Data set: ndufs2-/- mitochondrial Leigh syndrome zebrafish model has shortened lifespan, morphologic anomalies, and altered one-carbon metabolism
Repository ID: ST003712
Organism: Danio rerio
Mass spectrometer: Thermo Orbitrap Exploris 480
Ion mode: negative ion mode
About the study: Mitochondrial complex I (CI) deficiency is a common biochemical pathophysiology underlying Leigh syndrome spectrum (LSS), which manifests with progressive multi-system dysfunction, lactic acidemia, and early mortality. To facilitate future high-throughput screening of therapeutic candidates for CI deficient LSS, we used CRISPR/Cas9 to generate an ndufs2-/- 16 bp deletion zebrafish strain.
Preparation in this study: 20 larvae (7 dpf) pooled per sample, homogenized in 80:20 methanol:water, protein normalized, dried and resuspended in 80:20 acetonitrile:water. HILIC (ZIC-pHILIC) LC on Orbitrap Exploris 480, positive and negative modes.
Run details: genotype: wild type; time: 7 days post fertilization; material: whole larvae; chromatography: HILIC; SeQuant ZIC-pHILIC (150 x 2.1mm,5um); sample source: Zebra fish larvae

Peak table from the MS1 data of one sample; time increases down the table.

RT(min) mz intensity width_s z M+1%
6.30 628.181 5.3e5 7 - -
6.30 885.208 4.7e5 10 1 37
6.30 847.241 4.4e5 16 1 41
6.30 666.146 4.1e5 7 - -
6.30 294.050 3.8e5 16 - -
6.30 257.240 3.7e5 27 - -
6.30 247.094 3.3e5 9 - -
6.30 1104.270 2.9e5 9 - -
6.30 185.011 2.9e5 19 - -
6.30 155.060 2.9e5 7 - -
6.30 136.052 2.6e5 9 - -
6.30 158.989 2.5e5 84 - -
6.30 605.306 2.4e5 14 - -
6.30 497.139 2.3e5 27 - -
6.30 207.051 2.1e5 21 - -
6.30 271.228 1.8e5 29 - -
6.30 144.067 1.4e5 13 - -
6.30 311.169 1.3e5 10 - -
6.32 197.080 1.2e6 7 - -
6.32 194.069 1.1e6 14 - -
6.32 853.260 8.6e5 10 1 42
6.32 322.115 6.2e5 9 - -
6.32 151.007 4.5e5 9 - -
6.32 137.036 4.2e5 20 - -
6.32 1066.302 3.9e5 17 - -
6.32 226.778 3.8e5 16 - -
6.32 1088.297 3.6e5 19 1 63
6.32 437.117 2.9e5 24 - -
6.32 93.046 2.8e5 14 - -
6.32 202.029 2.5e5 47 - -
6.32 185.119 2.5e5 123 - -
6.32 101.024 2.1e5 14 - -
6.32 146.083 2.0e5 13 - -
6.32 515.321 1.2e5 10 - -
6.35 149.046 1.7e6 4 - -
6.35 161.046 1.2e6 11 - -
6.35 238.095 5.6e5 11 - -
6.35 280.087 4.9e5 9 - -
6.35 475.144 4.3e5 14 - -
6.35 338.085 4.2e5 14 - -
